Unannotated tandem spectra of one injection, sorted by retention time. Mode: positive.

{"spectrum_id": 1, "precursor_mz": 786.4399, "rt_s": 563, "m_z": [213.1146, 214.1172, 229.1834, 230.1878, 238.1505, 247.1407, 256.1585, 284.1598, 285.1585, 300.2306, 372.2048, 487.2443, 488.2421, 512.3347, 513.3363, 530.2953, 558.2892, 559.3027], "height": [60.01, 2.93, 100.00, 10.52, 2.82, 3.11, 6.20, 33.35, 3.07, 4.80, 5.29, 29.61, 6.53, 15.20, 3.28, 2.72, 11.98, 4.35]}

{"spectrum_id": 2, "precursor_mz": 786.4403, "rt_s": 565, "m_z": [213.1128, 214.1139, 229.1830, 230.1884, 247.1416, 256.1615, 284.1609, 285.1626, 300.2295, 348.1155, 372.2026, 487.2414, 488.2459, 512.3337, 513.3425, 530.2999, 558.2910, 559.2959], "height": [52.20, 7.62, 100.00, 14.82, 4.07, 3.67, 29.03, 3.83, 4.37, 5.47, 3.52, 21.64, 6.01, 9.66, 3.59, 3.31, 8.92, 4.39]}

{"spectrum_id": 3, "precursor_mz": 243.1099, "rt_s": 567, "m_z": [103.0687, 130.0796, 141.1197, 145.0934, 169.1555, 170.0922, 171.0959, 172.1084, 173.1135, 197.1518, 198.0910, 199.0944, 199.1237, 200.1060, 201.1107, 216.1032, 217.1049, 218.1191], "height": [2.10, 9.99, 8.11, 13.54, 3.66, 17.86, 2.69, 96.68, 16.42, 10.88, 82.62, 10.47, 2.71, 13.70, 2.42, 100.00, 12.44, 2.52]}

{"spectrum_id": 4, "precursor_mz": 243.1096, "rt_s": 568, "m_z": [103.0659, 118.0812, 145.0957, 154.0916, 157.0744, 169.1579, 170.0925, 172.1078, 173.1108, 190.1230, 197.1098, 198.0905, 199.0921, 199.1268, 200.1096, 216.1024, 217.1053, 218.1160], "height": [5.47, 4.35, 9.94, 4.67, 4.79, 3.97, 23.23, 100.00, 10.03, 5.87, 5.42, 69.29, 7.92, 4.24, 10.53, 65.33, 12.84, 4.15]}

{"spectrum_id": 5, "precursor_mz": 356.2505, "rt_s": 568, "m_z": [98.0741, 113.1218, 126.0686, 129.0812, 132.1156, 139.0652, 141.0794, 141.1212, 144.0843, 169.1566, 181.0888, 197.1532, 198.1587, 199.1048, 209.0795, 212.1207, 246.0998, 281.1609], "height": [7.20, 4.71, 16.65, 41.28, 10.22, 3.23, 3.59, 3.38, 3.36, 11.99, 3.89, 100.00, 10.74, 3.41, 4.66, 3.46, 3.69, 3.84]}

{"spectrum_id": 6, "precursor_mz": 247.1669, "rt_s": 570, "m_z": [99.1028, 105.0834, 106.0888, 113.0463, 113.0708, 117.0848, 120.0956, 120.1353, 121.0968, 130.0787, 134.0784, 142.0957, 156.1083, 157.1189, 174.1487, 175.1544, 202.1453, 219.1768], "height": [2.86, 9.07, 3.53, 7.40, 3.18, 7.37, 100.00, 3.29, 9.89, 6.15, 2.84, 5.83, 4.38, 7.96, 72.51, 9.26, 12.62, 6.26]}

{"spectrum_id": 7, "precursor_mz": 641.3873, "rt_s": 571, "m_z": [120.0943, 181.1184, 183.1724, 209.1138, 211.1697, 217.1599, 229.1826, 245.1601, 266.1477, 286.2136, 287.2171, 330.2584, 385.2343, 425.2709, 433.3042, 453.2702, 538.3729, 539.3807], "height": [39.53, 10.25, 100.00, 12.61, 19.56, 16.27, 47.36, 21.13, 13.16, 53.47, 11.69, 40.26, 12.43, 14.94, 10.64, 13.95, 20.79, 10.50]}

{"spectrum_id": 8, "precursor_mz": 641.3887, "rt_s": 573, "m_z": [120.0956, 181.1214, 183.1711, 184.1726, 189.1456, 211.1702, 217.1594, 229.1826, 245.1589, 286.2119, 328.2096, 330.2559, 331.2614, 385.2341, 425.2715, 433.2956, 453.2691, 538.3746], "height": [44.04, 13.39, 100.00, 12.16, 20.39, 22.29, 17.63, 28.69, 12.74, 47.14, 10.63, 28.10, 13.31, 9.72, 21.12, 23.61, 11.69, 30.86]}

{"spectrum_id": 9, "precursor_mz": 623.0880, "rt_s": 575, "m_z": [274.9687, 289.9781, 290.9644, 291.9760, 331.9924, 352.0048, 354.0014, 394.0198, 414.0293, 416.0241, 456.0447, 458.0373, 476.0535, 478.0499, 479.0456, 540.0738, 541.0749, 558.0867], "height": [5.25, 7.77, 6.37, 5.06, 13.23, 7.81, 5.95, 28.54, 14.14, 18.97, 24.28, 9.46, 25.72, 42.84, 7.07, 100.00, 13.30, 34.06]}

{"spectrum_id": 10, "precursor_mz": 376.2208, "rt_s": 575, "m_z": [107.0610, 118.0989, 120.0951, 132.0747, 135.0973, 136.1304, 138.1109, 150.0800, 155.1396, 156.1373, 166.1056, 183.1350, 184.1391, 185.1434, 209.1460, 210.1452, 241.1410, 265.1491], "height": [14.11, 6.51, 100.00, 6.11, 79.44, 6.20, 12.12, 6.24, 13.21, 10.40, 29.54, 47.71, 9.91, 6.74, 28.05, 15.60, 6.33, 17.27]}

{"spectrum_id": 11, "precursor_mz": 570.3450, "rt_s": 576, "m_z": [120.0960, 126.0702, 136.0765, 167.1391, 183.1360, 195.1369, 211.1357, 213.1476, 217.1615, 225.1516, 263.1315, 263.1722, 264.1750, 308.1981, 360.2365, 361.2386, 362.2428, 429.3017], "height": [2.52, 2.59, 6.65, 4.70, 6.13, 7.96, 3.72, 1.99, 2.41, 4.11, 2.01, 100.00, 14.79, 4.84, 88.18, 17.43, 3.64, 2.77]}

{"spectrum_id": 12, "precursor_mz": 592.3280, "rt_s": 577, "m_z": [130.0785, 133.0807, 186.1471, 190.1117, 192.1213, 235.1348, 247.1563, 285.1661, 348.1943, 349.1956, 382.2215, 441.2390, 445.2594, 446.2310, 446.2654, 525.1442, 532.3041, 548.3597], "height": [12.57, 10.22, 10.70, 10.14, 10.62, 18.81, 15.00, 10.46, 29.19, 12.49, 26.67, 10.06, 100.00, 13.06, 14.92, 10.62, 9.90, 11.76]}

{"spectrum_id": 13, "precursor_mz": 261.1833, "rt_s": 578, "m_z": [103.0685, 105.0828, 113.0452, 114.0597, 114.1057, 120.0953, 121.0984, 129.0845, 132.0945, 143.1008, 144.0961, 179.0912, 188.1656, 189.1702, 198.1524, 216.1654, 217.1695, 233.1930], "height": [18.42, 11.57, 3.17, 11.19, 6.93, 100.00, 15.66, 3.12, 9.82, 2.66, 3.15, 2.89, 47.97, 4.64, 4.14, 22.96, 4.11, 7.54]}

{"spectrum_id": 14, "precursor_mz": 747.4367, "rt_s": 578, "m_z": [116.0850, 136.0880, 152.0783, 229.1831, 233.1583, 234.1641, 259.1411, 261.1174, 261.1619, 279.1670, 326.2463, 341.2262, 372.2400, 373.2420, 376.2337, 455.1152, 469.3040, 470.3161], "height": [9.62, 7.66, 6.50, 9.08, 100.00, 21.59, 7.66, 6.68, 24.89, 11.89, 6.41, 14.16, 13.98, 6.85, 44.21, 6.59, 15.27, 6.63]}

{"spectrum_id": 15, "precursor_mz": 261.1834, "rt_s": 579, "m_z": [103.0658, 105.0823, 113.0491, 114.1060, 118.0813, 119.0830, 120.0953, 121.1009, 129.0857, 131.0878, 132.0975, 143.1065, 174.1208, 188.1669, 189.1672, 216.1656, 217.1744, 233.1926], "height": [10.38, 7.15, 8.61, 9.95, 2.20, 2.46, 100.00, 8.31, 2.18, 2.52, 5.74, 2.66, 2.59, 32.25, 2.79, 13.78, 2.13, 4.56]}

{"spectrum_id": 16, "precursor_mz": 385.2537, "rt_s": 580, "m_z": [112.0902, 126.1413, 138.0700, 140.0607, 173.9947, 179.1311, 190.9812, 192.0764, 196.0992, 222.0676, 226.1303, 237.0186, 239.1116, 241.1059, 241.1758, 249.0818, 276.2095, 279.1256], "height": [100.00, 32.22, 35.57, 70.16, 32.55, 33.56, 36.93, 34.91, 45.32, 39.27, 30.21, 30.54, 60.76, 34.24, 32.88, 30.87, 38.59, 32.22]}

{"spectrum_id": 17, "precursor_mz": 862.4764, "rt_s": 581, "m_z": [166.1078, 169.1542, 197.1541, 263.1733, 264.1745, 298.2130, 326.2114, 327.2200, 372.2036, 373.2089, 374.2156, 392.2318, 443.2836, 471.2819, 472.2857, 588.3809, 600.3426, 601.3460], "height": [7.12, 25.51, 20.34, 100.00, 19.21, 8.63, 74.80, 9.90, 44.26, 10.21, 9.22, 8.65, 20.86, 30.74, 10.90, 15.98, 21.67, 7.10]}

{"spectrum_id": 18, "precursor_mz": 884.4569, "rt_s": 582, "m_z": [137.0734, 191.1068, 195.1073, 211.1672, 229.1866, 231.1344, 232.0726, 315.1801, 372.2491, 385.2308, 392.2563, 447.8286, 523.2320, 595.3355, 622.3291, 710.8422, 737.3870, 882.4662], "height": [51.52, 59.61, 69.21, 67.21, 92.95, 91.40, 51.00, 51.00, 57.60, 67.66, 56.08, 53.04, 57.08, 57.08, 100.00, 61.61, 53.56, 71.22]}

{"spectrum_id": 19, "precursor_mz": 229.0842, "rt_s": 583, "m_z": [108.0597, 114.0548, 114.1053, 117.1031, 119.1056, 122.0993, 122.1138, 125.0871, 132.0305, 138.0401, 154.1764, 158.0473, 159.0404, 182.1753, 186.0816, 212.0643, 213.0628, 214.0602], "height": [12.40, 2.72, 5.33, 2.04, 1.85, 1.98, 1.87, 4.20, 1.98, 2.09, 4.31, 31.86, 4.37, 2.59, 4.28, 100.00, 9.70, 3.09]}

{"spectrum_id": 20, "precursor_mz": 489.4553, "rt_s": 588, "m_z": [103.1352, 130.0707, 135.0933, 141.1178, 155.1369, 174.0959, 197.1621, 207.1022, 245.1268, 263.1764, 270.1395, 280.1442, 355.1701, 369.0784, 378.2469, 426.3937, 444.4051, 445.4080], "height": [8.42, 11.68, 19.89, 8.14, 12.59, 9.11, 9.67, 9.04, 11.19, 12.87, 8.90, 8.83, 9.11, 8.34, 10.85, 13.35, 100.00, 41.16]}

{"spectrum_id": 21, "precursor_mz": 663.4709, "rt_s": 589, "m_z": [136.0918, 183.1703, 189.1129, 211.1679, 224.0996, 229.1829, 230.1865, 239.1696, 240.1774, 322.2188, 323.2146, 342.2838, 361.2286, 407.3124, 431.2516, 435.3130, 439.3353, 440.3517], "height": [2.70, 13.61, 2.48, 3.87, 2.57, 100.00, 12.10, 6.27, 2.46, 31.96, 6.47, 3.35, 2.40, 2.95, 2.36, 4.01, 5.83, 3.40]}

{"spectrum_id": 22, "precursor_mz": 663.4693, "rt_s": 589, "m_z": [134.0875, 183.1723, 184.1747, 197.1559, 211.1686, 225.1484, 229.1829, 230.1860, 239.1656, 305.1859, 322.2140, 323.2179, 342.2820, 407.3189, 435.3172, 439.3513, 550.2631, 622.1079], "height": [2.10, 21.03, 4.00, 3.75, 5.85, 5.06, 100.00, 12.77, 8.28, 2.45, 31.47, 9.92, 3.20, 6.10, 3.41, 6.28, 2.18, 4.07]}

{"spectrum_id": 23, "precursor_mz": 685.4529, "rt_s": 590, "m_z": [183.1695, 229.1931, 263.1643, 296.1365, 327.1720, 328.1648, 329.1560, 360.2349, 380.1862, 415.3235, 425.2568, 429.2957, 461.3070, 572.3674, 573.3839, 622.1119, 682.3676, 683.4663], "height": [30.25, 31.90, 38.88, 21.82, 32.32, 23.25, 26.14, 100.00, 27.57, 22.02, 35.81, 23.87, 23.67, 91.39, 48.77, 38.49, 23.04, 48.57]}

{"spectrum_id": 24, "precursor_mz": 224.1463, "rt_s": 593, "m_z": [105.0931, 110.9462, 132.0949, 149.0808, 152.1281, 156.1792, 167.0742, 170.1042, 176.0931, 176.1729, 183.1179, 191.0219, 192.9999, 207.0602, 208.0610, 209.0375, 210.0393, 211.0401], "height": [21.03, 14.99, 19.69, 15.21, 22.14, 15.88, 18.35, 16.55, 17.90, 21.47, 21.47, 69.34, 26.39, 31.98, 17.90, 100.00, 35.57, 14.99]}

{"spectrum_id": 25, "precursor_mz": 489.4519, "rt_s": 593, "m_z": [120.0962, 129.0780, 133.0825, 145.0442, 148.1326, 174.0728, 189.0744, 194.1362, 194.9729, 217.1042, 242.1106, 263.1664, 355.1940, 362.2619, 426.3950, 444.4083, 445.4108, 446.4019], "height": [10.44, 8.38, 7.95, 7.81, 7.89, 7.67, 7.24, 7.39, 7.60, 7.89, 8.17, 7.53, 7.32, 7.46, 8.67, 100.00, 38.99, 23.94]}

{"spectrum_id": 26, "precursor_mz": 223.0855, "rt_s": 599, "m_z": [98.1033, 135.0622, 144.0613, 155.9935, 158.0800, 161.0555, 171.0369, 176.0566, 177.1173, 179.0178, 182.1140, 189.0500, 192.0237, 194.0979, 205.1617, 207.0577, 209.0357, 210.0544], "height": [16.43, 20.90, 15.01, 17.65, 16.03, 16.64, 24.74, 16.03, 16.64, 16.64, 14.60, 22.92, 20.08, 18.86, 24.34, 51.51, 100.00, 15.01]}

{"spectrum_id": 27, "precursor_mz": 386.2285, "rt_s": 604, "m_z": [103.0652, 107.0997, 154.1748, 158.0709, 172.1906, 173.1917, 196.1929, 209.1271, 214.2059, 215.2081, 222.0896, 224.1059, 231.1365, 247.1200, 255.1204, 297.1299, 309.2165, 341.2562], "height": [5.80, 5.63, 36.52, 5.74, 13.24, 7.01, 10.65, 6.29, 100.00, 13.96, 5.85, 6.29, 5.41, 5.41, 5.46, 5.63, 6.79, 6.07]}

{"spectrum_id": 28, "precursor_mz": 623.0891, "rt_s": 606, "m_z": [269.9700, 289.9767, 290.9626, 291.9786, 331.9953, 350.0060, 352.0028, 354.0023, 394.0197, 414.0293, 416.0248, 456.0429, 458.0410, 476.0518, 478.0492, 540.0731, 541.0826, 558.0875], "height": [6.38, 7.89, 5.60, 5.06, 9.17, 4.35, 8.37, 5.13, 23.12, 12.51, 11.40, 14.91, 7.55, 25.02, 39.89, 100.00, 8.48, 29.98]}

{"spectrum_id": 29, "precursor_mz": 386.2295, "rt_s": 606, "m_z": [95.0915, 98.1093, 111.0644, 114.0706, 120.0931, 146.0428, 146.1001, 154.1762, 155.1812, 166.0796, 180.0219, 183.0884, 209.1462, 209.1843, 214.2082, 215.2096, 225.1527, 273.0790], "height": [5.16, 5.16, 5.47, 5.83, 5.21, 5.05, 5.00, 24.80, 10.47, 5.47, 4.85, 6.26, 4.95, 5.21, 100.00, 13.13, 5.37, 5.32]}

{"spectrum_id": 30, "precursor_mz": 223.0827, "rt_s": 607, "m_z": [117.0787, 123.0709, 123.0909, 137.0937, 139.0082, 149.0379, 149.0923, 167.0871, 170.1315, 177.1261, 179.1433, 181.1503, 191.0260, 192.0338, 194.0648, 207.0628, 209.0393, 210.0520], "height": [39.26, 35.50, 28.66, 66.21, 32.08, 31.74, 25.59, 32.42, 33.45, 40.62, 52.20, 25.59, 88.72, 29.35, 32.42, 52.20, 100.00, 32.76]}

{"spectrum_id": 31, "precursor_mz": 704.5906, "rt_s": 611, "m_z": [130.0664, 194.0578, 268.1768, 276.1515, 288.2271, 294.3109, 327.1440, 347.2220, 359.2004, 391.2277, 405.1686, 417.1920, 455.3706, 483.2714, 550.5643, 563.5699, 564.5784, 565.5754], "height": [8.25, 9.34, 9.34, 7.89, 10.44, 14.53, 8.25, 10.36, 10.44, 8.25, 8.03, 11.82, 8.61, 8.47, 10.95, 100.00, 43.14, 14.82]}

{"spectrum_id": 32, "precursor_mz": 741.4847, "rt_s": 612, "m_z": [143.9002, 147.1022, 165.0802, 175.1304, 211.1669, 214.0434, 227.1480, 231.1972, 244.1581, 255.1465, 283.1413, 284.1425, 302.1603, 380.2074, 448.1103, 493.2938, 606.3994, 626.3455], "height": [8.98, 9.22, 8.51, 10.16, 10.94, 8.59, 15.16, 24.84, 12.89, 57.57, 100.00, 19.53, 14.45, 86.82, 8.83, 17.26, 11.41, 9.06]}

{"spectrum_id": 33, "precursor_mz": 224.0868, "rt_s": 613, "m_z": [111.0663, 129.0863, 151.0446, 151.1013, 151.1463, 161.0647, 165.0009, 175.0928, 179.1008, 181.1560, 184.1004, 191.0239, 192.0316, 207.0577, 208.0659, 209.0427, 210.0408, 215.0104], "height": [16.98, 25.24, 30.91, 21.00, 19.34, 16.98, 26.88, 16.75, 19.10, 47.63, 21.94, 49.29, 25.95, 98.83, 17.69, 100.00, 33.96, 17.69]}

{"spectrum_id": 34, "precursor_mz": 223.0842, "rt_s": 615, "m_z": [95.0713, 99.0802, 109.1079, 129.0824, 153.9767, 164.1261, 169.0594, 178.1105, 179.1406, 181.1605, 182.0988, 191.0222, 192.0242, 207.0205, 207.0587, 208.0337, 209.0417, 221.1986], "height": [27.39, 22.22, 17.46, 14.88, 18.85, 16.27, 17.66, 16.08, 32.15, 29.37, 22.81, 51.37, 22.42, 14.69, 85.50, 15.87, 100.00, 14.69]}

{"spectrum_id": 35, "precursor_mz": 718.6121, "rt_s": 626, "m_z": [155.0230, 247.1661, 273.0378, 313.3085, 325.3116, 339.3358, 393.2644, 396.2044, 417.1870, 432.2736, 459.2112, 463.9879, 549.0788, 575.5583, 576.5840, 577.5944, 578.5971, 579.6079], "height": [4.80, 6.23, 5.04, 6.47, 4.61, 7.56, 9.28, 4.61, 4.80, 5.14, 7.28, 4.71, 4.61, 4.61, 5.28, 100.00, 25.07, 11.61]}

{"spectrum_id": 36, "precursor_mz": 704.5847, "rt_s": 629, "m_z": [95.1076, 97.1136, 109.1138, 148.0801, 239.2653, 247.0813, 251.2735, 282.3195, 294.3090, 298.1478, 313.3164, 373.1885, 378.2124, 419.3001, 561.5521, 563.5760, 564.5763, 565.5871], "height": [5.52, 3.83, 6.57, 3.63, 5.59, 5.59, 3.63, 3.73, 4.78, 4.44, 6.54, 5.32, 4.44, 4.51, 4.37, 100.00, 43.55, 10.74]}

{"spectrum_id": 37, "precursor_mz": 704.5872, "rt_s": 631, "m_z": [109.1146, 123.1315, 135.1303, 136.0865, 149.1517, 177.1839, 189.1107, 233.2561, 239.2676, 241.1641, 245.0755, 294.3150, 313.3138, 315.3355, 365.1792, 563.5770, 564.5786, 565.5805], "height": [4.01, 4.14, 4.52, 3.46, 4.07, 4.33, 4.52, 4.81, 4.78, 3.46, 3.40, 10.32, 4.10, 3.40, 3.85, 100.00, 39.97, 10.55]}

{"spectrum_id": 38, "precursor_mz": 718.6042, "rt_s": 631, "m_z": [98.1191, 113.1085, 197.1065, 208.0738, 211.1054, 214.0440, 260.1740, 265.2793, 280.3037, 308.1786, 308.3234, 309.3305, 341.2042, 394.2265, 575.5517, 577.5909, 578.6000, 579.5923], "height": [6.14, 6.08, 5.85, 7.82, 6.26, 6.95, 5.85, 7.59, 11.58, 5.79, 6.08, 6.14, 7.53, 6.14, 10.71, 100.00, 55.52, 15.00]}

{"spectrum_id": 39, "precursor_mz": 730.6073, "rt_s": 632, "m_z": [107.1003, 126.1059, 138.0709, 151.1659, 203.1249, 214.1567, 294.3104, 295.3082, 378.1570, 393.1394, 409.2670, 499.3807, 570.2682, 586.5615, 589.5952, 590.6009, 591.6171, 727.5166], "height": [6.26, 6.85, 6.32, 8.10, 7.80, 6.26, 10.28, 8.15, 8.22, 6.74, 6.15, 5.91, 6.03, 5.91, 100.00, 38.48, 7.80, 19.80]}

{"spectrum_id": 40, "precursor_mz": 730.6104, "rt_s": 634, "m_z": [95.0978, 149.1483, 150.0706, 195.1223, 211.1286, 228.1177, 265.2928, 279.2069, 326.2289, 343.2027, 375.2376, 383.1242, 401.2645, 425.7614, 589.5939, 590.5938, 591.5994, 665.2466], "height": [8.09, 7.54, 7.67, 5.83, 7.91, 6.13, 6.81, 6.68, 6.50, 6.19, 6.50, 6.38, 7.35, 6.13, 100.00, 34.03, 13.00, 5.89]}

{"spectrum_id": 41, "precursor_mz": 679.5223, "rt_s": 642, "m_z": [116.9851, 130.0826, 201.1449, 216.0982, 257.0508, 286.0646, 289.2136, 303.1787, 320.2749, 332.1917, 461.3467, 505.3645, 535.5394, 536.5454, 596.3249, 622.1269, 635.3445, 677.3830], "height": [52.09, 53.12, 49.49, 55.21, 48.42, 63.53, 52.60, 57.81, 53.63, 51.02, 50.00, 63.02, 66.14, 62.00, 58.84, 48.42, 69.26, 100.00]}

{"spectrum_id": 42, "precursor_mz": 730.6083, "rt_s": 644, "m_z": [97.1087, 107.1008, 118.0809, 137.1497, 231.1286, 247.2766, 267.2906, 294.3260, 339.3320, 393.1927, 397.2177, 412.0534, 456.2716, 586.5724, 589.5942, 590.5934, 591.6023, 727.6187], "height": [8.25, 8.07, 6.53, 6.65, 6.11, 6.71, 6.29, 11.27, 6.71, 6.17, 9.79, 6.95, 7.12, 8.72, 100.00, 44.34, 9.32, 6.59]}

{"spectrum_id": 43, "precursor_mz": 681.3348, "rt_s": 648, "m_z": [120.0928, 193.1004, 235.1635, 314.1882, 336.2542, 365.2824, 367.2955, 369.2756, 387.0779, 545.3370, 589.3359, 591.3530, 591.3987, 592.3639, 622.1345, 635.3406, 636.3409, 679.5380], "height": [21.16, 19.29, 17.99, 18.54, 18.91, 20.78, 20.23, 22.66, 21.73, 29.59, 21.53, 100.00, 41.02, 45.12, 22.66, 48.50, 22.85, 51.30]}

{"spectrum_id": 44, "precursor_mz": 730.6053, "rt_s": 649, "m_z": [101.1062, 133.1147, 151.1686, 164.0408, 195.0791, 234.2691, 265.2877, 294.3182, 315.1700, 325.3196, 339.3335, 414.1775, 438.2583, 589.5928, 590.5989, 591.5980, 592.6053, 728.4116], "height": [5.28, 7.45, 6.31, 8.73, 6.31, 5.33, 13.01, 5.77, 8.18, 5.72, 5.33, 8.38, 9.27, 100.00, 48.71, 14.34, 5.37, 5.82]}

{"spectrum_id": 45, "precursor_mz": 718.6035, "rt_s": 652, "m_z": [97.1087, 109.1124, 149.1466, 198.1108, 239.2688, 240.2780, 247.2797, 265.2826, 267.2907, 282.3181, 308.3302, 319.2611, 339.3215, 575.5759, 576.5779, 577.5889, 578.5939, 579.5969], "height": [4.83, 5.31, 5.22, 3.76, 10.60, 4.05, 6.32, 11.82, 4.44, 4.89, 5.90, 5.02, 4.73, 7.90, 5.41, 100.00, 34.89, 17.94]}

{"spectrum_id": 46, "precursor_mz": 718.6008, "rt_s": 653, "m_z": [99.1306, 109.1118, 113.0723, 121.1206, 124.1371, 125.0366, 165.1806, 193.1070, 239.2664, 265.2828, 308.3354, 339.3246, 381.2212, 575.5772, 576.5853, 577.5922, 578.5903, 579.5964], "height": [4.70, 4.47, 3.28, 3.45, 3.68, 3.31, 4.76, 3.37, 8.12, 13.09, 7.28, 4.25, 3.31, 6.68, 5.01, 100.00, 42.77, 5.15]}

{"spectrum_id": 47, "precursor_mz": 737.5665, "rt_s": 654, "m_z": [131.0994, 164.0344, 170.0805, 173.1046, 229.2011, 240.1876, 307.0735, 319.2622, 366.2456, 400.3045, 417.0709, 425.2723, 512.0914, 577.6013, 599.5681, 602.2912, 710.8356, 735.5876], "height": [63.35, 67.37, 53.77, 50.27, 52.28, 47.25, 50.75, 55.78, 65.87, 48.26, 56.29, 62.34, 49.25, 100.00, 85.45, 48.74, 68.38, 62.34]}

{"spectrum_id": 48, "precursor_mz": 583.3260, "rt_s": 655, "m_z": [139.0554, 164.9417, 168.1595, 224.0909, 256.1192, 269.9384, 271.2065, 283.3258, 309.2156, 330.0087, 338.1702, 402.0366, 468.3816, 476.0578, 515.3087, 538.3212, 580.2995, 581.2999], "height": [59.38, 57.40, 80.62, 66.44, 65.82, 61.30, 100.00, 67.74, 63.22, 71.59, 65.82, 57.40, 58.70, 98.08, 74.18, 69.66, 75.48, 60.62]}

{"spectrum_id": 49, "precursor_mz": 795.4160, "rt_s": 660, "m_z": [140.0830, 197.1716, 221.1059, 233.1170, 239.1974, 242.8962, 290.1504, 325.1834, 367.1482, 378.1342, 418.2595, 431.2534, 436.1715, 494.3183, 540.0836, 705.4296, 749.4157, 766.2837], "height": [35.38, 36.62, 47.72, 53.09, 37.85, 35.38, 39.91, 36.21, 43.19, 35.38, 37.04, 38.70, 39.10, 39.51, 44.85, 100.00, 50.18, 40.72]}

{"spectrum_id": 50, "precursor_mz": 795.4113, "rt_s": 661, "m_z": [121.0951, 123.0922, 152.0721, 156.0470, 164.9406, 181.0803, 255.1972, 263.1004, 287.1873, 311.2350, 437.1832, 450.3054, 477.2251, 479.3945, 535.2515, 699.3245, 705.4191, 750.4162], "height": [47.88, 67.90, 53.68, 52.61, 87.37, 48.41, 55.75, 54.19, 69.46, 48.41, 57.90, 58.39, 60.00, 53.15, 54.73, 50.51, 100.00, 49.46]}

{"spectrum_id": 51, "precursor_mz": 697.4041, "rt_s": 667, "m_z": [123.0551, 137.0697, 197.1005, 225.0816, 235.0169, 271.1560, 299.1022, 325.1648, 327.1294, 330.2896, 335.2578, 353.2742, 365.1500, 368.3008, 369.2770, 549.2841, 552.5662, 553.5977], "height": [52.28, 51.12, 68.17, 56.24, 60.20, 52.28, 51.70, 57.36, 63.60, 57.36, 65.33, 81.83, 53.96, 51.12, 79.54, 69.29, 100.00, 54.52]}

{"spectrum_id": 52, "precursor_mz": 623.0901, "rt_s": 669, "m_z": [287.9826, 289.9779, 329.9995, 331.9963, 352.0033, 354.0016, 394.0197, 396.0184, 414.0276, 416.0225, 456.0434, 458.0359, 476.0523, 478.0499, 479.0509, 540.0725, 541.0737, 558.0881], "height": [7.32, 7.56, 5.64, 15.46, 12.60, 10.70, 23.52, 5.43, 15.68, 14.86, 18.18, 6.58, 27.07, 31.24, 5.37, 100.00, 12.20, 31.77]}

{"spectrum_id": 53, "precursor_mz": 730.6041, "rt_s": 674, "m_z": [97.1149, 121.1198, 265.2847, 294.3167, 308.3209, 309.1815, 325.3145, 326.3145, 327.3338, 416.1664, 417.2711, 421.2774, 553.2916, 585.5443, 589.5923, 590.5958, 591.5983, 727.5837], "height": [3.38, 2.84, 10.41, 4.77, 3.01, 2.75, 3.64, 2.80, 3.54, 2.96, 3.25, 4.72, 3.13, 2.77, 100.00, 40.77, 11.76, 6.96]}

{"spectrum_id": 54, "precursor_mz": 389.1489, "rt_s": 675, "m_z": [149.0627, 151.0437, 167.0780, 169.0579, 207.0567, 208.0514, 209.0564, 223.0914, 225.0688, 226.0708, 227.0540, 228.0462, 228.0701, 281.0912, 283.0651, 299.0982, 300.0969, 301.0941], "height": [7.40, 3.29, 7.72, 3.54, 13.54, 3.49, 3.64, 40.09, 100.00, 19.46, 9.23, 3.29, 3.22, 5.99, 8.79, 30.83, 11.76, 7.32]}

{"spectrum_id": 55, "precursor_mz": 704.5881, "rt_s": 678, "m_z": [95.0974, 111.1300, 123.1316, 135.1337, 137.1490, 149.1528, 151.1657, 233.2539, 239.2664, 251.2724, 294.3152, 313.3087, 325.3139, 561.5588, 562.5591, 563.5730, 564.5773, 565.5786], "height": [6.51, 2.17, 2.92, 3.79, 2.59, 3.14, 2.22, 3.19, 5.27, 2.20, 6.80, 3.48, 5.06, 2.34, 1.80, 100.00, 39.53, 11.31]}

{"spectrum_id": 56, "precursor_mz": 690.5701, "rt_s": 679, "m_z": [108.1049, 109.1142, 123.0545, 123.1346, 197.1080, 237.2504, 239.2626, 280.3023, 313.3201, 315.2368, 379.3310, 414.1858, 547.5389, 548.5368, 549.5517, 550.5635, 551.5729, 552.5711], "height": [8.65, 9.06, 9.71, 8.71, 8.06, 9.48, 22.66, 8.77, 7.71, 8.77, 8.42, 7.35, 25.73, 9.06, 100.00, 40.97, 69.73, 14.95]}

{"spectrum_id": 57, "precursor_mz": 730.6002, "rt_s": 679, "m_z": [95.0946, 107.0976, 114.1191, 135.1310, 149.1522, 164.0244, 165.1781, 247.2743, 265.2856, 294.3207, 308.3322, 325.3140, 326.3230, 339.3400, 353.3496, 589.5909, 590.5938, 591.6030], "height": [4.86, 4.77, 4.51, 9.74, 8.29, 6.57, 5.99, 5.61, 8.23, 6.43, 5.70, 4.48, 5.26, 7.50, 5.29, 100.00, 61.23, 15.61]}

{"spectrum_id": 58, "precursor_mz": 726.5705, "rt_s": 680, "m_z": [95.0967, 108.0666, 117.1088, 120.9811, 123.1336, 135.1349, 146.0135, 164.0273, 294.3217, 339.3325, 354.0097, 563.5652, 564.5870, 585.5532, 586.5576, 589.5909, 603.5711, 683.5526], "height": [6.77, 7.14, 8.07, 29.17, 8.33, 11.35, 7.55, 37.72, 6.93, 9.95, 6.20, 34.11, 16.98, 24.01, 13.23, 100.00, 13.85, 13.49]}

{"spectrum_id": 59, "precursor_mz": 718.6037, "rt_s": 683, "m_z": [95.0962, 109.1171, 111.1268, 237.2509, 239.2678, 247.2779, 265.2857, 280.2981, 308.3316, 313.3046, 339.3273, 371.1662, 425.2768, 575.5823, 576.5816, 577.5903, 578.5965, 579.5986], "height": [3.03, 3.41, 4.20, 5.53, 7.53, 3.00, 10.68, 5.47, 5.92, 2.63, 5.53, 2.24, 2.09, 11.96, 7.43, 100.00, 39.92, 12.21]}

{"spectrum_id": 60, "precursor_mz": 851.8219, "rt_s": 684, "m_z": [237.1404, 281.2976, 299.0958, 341.3324, 342.3184, 353.3364, 355.1148, 356.1187, 359.3338, 370.3373, 535.5636, 536.5561, 550.1845, 553.5604, 595.5793, 791.8212, 792.8202, 849.5405], "height": [32.68, 56.66, 61.87, 30.64, 37.89, 36.13, 43.06, 61.28, 41.92, 30.93, 51.76, 30.07, 34.12, 54.93, 100.00, 79.53, 36.13, 39.61]}

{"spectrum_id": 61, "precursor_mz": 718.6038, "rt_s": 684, "m_z": [109.1142, 123.1289, 237.2466, 239.2638, 244.1638, 265.2885, 267.3004, 280.2973, 308.3301, 309.3349, 313.3123, 340.3257, 392.3610, 575.5751, 576.5851, 577.5900, 578.5963, 579.5977], "height": [7.28, 3.13, 2.77, 11.11, 2.28, 4.79, 2.81, 3.72, 6.51, 2.74, 3.70, 2.27, 2.22, 17.80, 10.46, 100.00, 41.21, 14.25]}

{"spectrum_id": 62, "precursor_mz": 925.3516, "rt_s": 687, "m_z": [167.0777, 223.0892, 297.1214, 299.1018, 300.0988, 303.0552, 355.1143, 356.1126, 357.1118, 359.0771, 360.0691, 371.1463, 372.1452, 373.1482, 429.1448, 430.1448, 431.1372, 445.1697], "height": [13.10, 16.54, 11.24, 46.75, 12.20, 12.31, 100.00, 24.06, 21.08, 57.57, 16.93, 41.65, 20.79, 14.17, 33.76, 18.91, 11.10, 11.55]}

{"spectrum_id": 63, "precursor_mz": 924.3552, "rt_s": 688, "m_z": [167.0746, 223.0923, 285.0432, 299.0970, 300.1003, 355.1151, 356.1149, 357.1119, 359.0718, 360.0768, 371.1478, 372.1454, 373.1379, 429.1430, 430.1511, 431.1445, 445.1754, 503.1663], "height": [7.79, 14.15, 10.82, 32.81, 8.17, 100.00, 40.99, 17.93, 40.55, 13.21, 41.53, 13.67, 13.95, 42.75, 11.24, 10.57, 21.07, 9.53]}

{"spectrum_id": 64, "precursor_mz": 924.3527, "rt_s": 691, "m_z": [223.0897, 281.0843, 285.0473, 299.0971, 300.0975, 301.0975, 355.1131, 356.1156, 357.1147, 359.0736, 360.0730, 361.0679, 371.1455, 372.1452, 373.1316, 429.1425, 430.1416, 445.1735], "height": [15.25, 7.89, 17.75, 36.57, 10.28, 7.98, 100.00, 36.65, 20.80, 42.48, 18.75, 7.19, 41.67, 10.80, 15.39, 33.45, 16.38, 13.90]}

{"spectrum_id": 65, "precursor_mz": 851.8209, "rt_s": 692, "m_z": [224.0857, 285.0399, 342.3285, 355.1109, 359.0715, 359.3317, 360.0747, 429.1423, 517.5256, 535.5449, 536.5521, 553.5541, 595.5797, 596.5875, 597.5898, 613.5934, 791.8275, 792.8259], "height": [26.88, 30.95, 24.24, 87.00, 34.21, 57.05, 24.03, 36.06, 25.26, 67.85, 40.14, 30.35, 64.14, 47.86, 26.28, 39.51, 100.00, 59.50]}

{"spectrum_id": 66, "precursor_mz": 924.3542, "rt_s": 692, "m_z": [223.0927, 225.0716, 285.0449, 297.1209, 299.0977, 355.1139, 356.1139, 357.1139, 359.0730, 360.0745, 361.0703, 371.1472, 372.1491, 373.1312, 429.1415, 430.1416, 431.1393, 445.1761], "height": [21.45, 7.61, 13.96, 8.64, 36.94, 100.00, 36.38, 20.29, 36.45, 13.06, 7.92, 34.23, 12.68, 13.39, 25.81, 10.42, 8.01, 13.16]}

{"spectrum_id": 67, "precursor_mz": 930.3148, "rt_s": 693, "m_z": [223.0914, 225.0869, 285.0442, 299.1002, 300.1007, 355.1121, 356.1158, 357.1098, 358.1096, 359.0756, 360.0755, 361.0728, 362.0654, 371.1429, 373.1448, 429.1401, 430.1447, 431.1426], "height": [27.20, 19.80, 32.65, 59.33, 25.24, 61.94, 69.06, 100.00, 29.95, 46.02, 36.38, 50.57, 20.40, 23.85, 29.11, 27.48, 27.05, 36.89]}

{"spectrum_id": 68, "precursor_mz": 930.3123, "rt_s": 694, "m_z": [223.0918, 286.0442, 299.0979, 300.0974, 301.0948, 355.1133, 356.1123, 357.1118, 358.1115, 359.0671, 360.0706, 361.0715, 371.1518, 372.1502, 373.1418, 429.1457, 431.1373, 432.1417], "height": [22.33, 15.28, 45.61, 30.69, 23.81, 80.09, 63.03, 100.00, 27.32, 34.39, 28.72, 36.09, 23.60, 24.86, 44.62, 25.66, 41.31, 21.02]}

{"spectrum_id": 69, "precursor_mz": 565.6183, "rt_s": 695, "m_z": [123.1323, 210.2117, 279.2740, 281.3324, 282.3109, 283.3185, 284.3188, 299.3440, 309.3639, 310.3456, 311.3475, 312.3760, 314.0240, 327.3732, 331.2757, 352.1852, 477.2668, 503.2214], "height": [6.68, 6.82, 6.76, 19.49, 82.47, 29.66, 10.24, 25.42, 19.64, 100.00, 44.78, 7.10, 6.90, 30.86, 6.90, 6.82, 20.13, 7.45]}

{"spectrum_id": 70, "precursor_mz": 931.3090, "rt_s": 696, "m_z": [299.0976, 300.0991, 301.0986, 355.1133, 356.1147, 357.1098, 358.1129, 359.0716, 359.1104, 360.0753, 361.0696, 362.0657, 371.1451, 372.1502, 373.1434, 431.1349, 432.1469, 929.3395], "height": [14.38, 15.66, 14.32, 35.77, 33.54, 34.91, 16.19, 12.33, 12.73, 10.99, 18.41, 8.83, 12.33, 9.30, 15.11, 13.96, 8.76, 100.00]}

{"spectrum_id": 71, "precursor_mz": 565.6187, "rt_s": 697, "m_z": [163.0476, 195.0106, 257.1733, 269.0295, 281.3291, 282.3118, 283.3175, 299.3419, 300.3485, 309.3560, 310.3462, 311.3575, 312.3459, 318.1194, 327.3741, 522.2703, 529.2275, 545.5226], "height": [4.28, 4.10, 4.83, 4.28, 9.56, 100.00, 13.02, 17.04, 11.35, 5.56, 75.15, 18.04, 4.97, 4.33, 10.39, 4.74, 5.60, 4.10]}

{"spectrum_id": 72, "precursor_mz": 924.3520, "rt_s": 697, "m_z": [167.0762, 223.0909, 225.0699, 285.0446, 299.0999, 300.0990, 355.1144, 356.1151, 357.1123, 359.0735, 360.0748, 361.0697, 371.1475, 372.1487, 373.1339, 429.1422, 430.1438, 445.1743], "height": [8.39, 20.00, 7.57, 13.64, 39.53, 9.44, 100.00, 29.08, 21.17, 33.47, 13.93, 9.20, 45.70, 13.07, 13.64, 38.38, 12.76, 15.67]}

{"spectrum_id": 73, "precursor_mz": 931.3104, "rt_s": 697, "m_z": [223.0928, 299.0988, 300.0983, 301.0975, 355.1151, 356.1139, 357.1142, 358.1120, 359.0736, 361.0715, 362.0703, 371.1495, 372.1471, 373.1472, 374.1368, 431.1410, 432.1396, 929.3392], "height": [16.26, 13.88, 20.75, 12.74, 21.34, 25.24, 32.59, 22.62, 10.82, 21.10, 10.48, 14.28, 12.64, 18.33, 10.86, 14.01, 13.88, 100.00]}

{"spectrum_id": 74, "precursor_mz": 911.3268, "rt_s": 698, "m_z": [101.0728, 103.0870, 133.1045, 147.1202, 213.1409, 232.0840, 239.1250, 240.1297, 287.0242, 293.1348, 341.1961, 355.1158, 499.3097, 554.0782, 555.0792, 580.3441, 642.1454, 686.1742], "height": [3.31, 10.62, 3.41, 6.29, 5.66, 3.62, 5.24, 4.53, 3.94, 3.38, 3.45, 4.01, 4.15, 100.00, 20.12, 4.18, 3.90, 10.27]}

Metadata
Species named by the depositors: Colostethus panamansis
MS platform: maXis
Sample: medium: R2A broth; setting: ventral skin; extract: ethyl acetate
Data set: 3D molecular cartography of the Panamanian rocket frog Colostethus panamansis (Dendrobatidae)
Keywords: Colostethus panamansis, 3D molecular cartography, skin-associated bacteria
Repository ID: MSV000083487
